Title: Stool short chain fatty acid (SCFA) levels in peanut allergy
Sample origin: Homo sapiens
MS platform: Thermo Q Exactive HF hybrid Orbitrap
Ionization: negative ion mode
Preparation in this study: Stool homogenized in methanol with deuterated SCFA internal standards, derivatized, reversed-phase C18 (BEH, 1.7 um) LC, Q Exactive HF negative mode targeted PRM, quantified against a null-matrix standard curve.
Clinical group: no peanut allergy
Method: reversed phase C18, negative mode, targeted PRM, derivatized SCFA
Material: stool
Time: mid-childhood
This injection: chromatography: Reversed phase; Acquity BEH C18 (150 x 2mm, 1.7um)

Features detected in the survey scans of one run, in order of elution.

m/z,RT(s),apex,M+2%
378.167,453,6.8e3,-
401.885,453,5.4e3,-
171.831,453,4.8e3,-
330.146,453,5.8e3,-
363.077,453,5.5e3,-
239.053,453,4.8e3,-
444.891,453,4.8e3,-
286.083,453,9.0e3,-
205.011,453,6.7e3,-
166.942,454,4.9e3,-
259.014,454,5.1e3,-
192.066,454,5.1e3,-
236.936,454,4.6e3,-
432.865,454,4.9e3,-
283.101,455,9.9e3,-
165.055,455,5.9e3,-
285.134,455,5.2e3,-
204.902,455,4.7e3,-
167.836,455,2.0e4,-
196.024,455,9.0e3,-
364.878,455,8.0e3,-
393.172,455,5.3e3,-
299.020,455,5.1e3,-
373.905,455,5.1e3,-
189.870,455,4.8e3,-
234.934,455,4.7e3,-
259.119,455,1.3e4,-
313.112,455,7.8e3,-
285.080,455,6.7e3,-
345.864,455,5.1e3,-
196.894,456,5.6e3,-
208.036,456,1.1e4,-
439.233,456,8.8e3,-
241.108,456,4.8e3,-
391.897,456,6.3e3,-
356.941,456,4.7e3,-
321.943,456,5.9e3,-
378.167,457,8.2e3,-
153.932,457,5.7e3,-
249.935,457,5.2e3,-
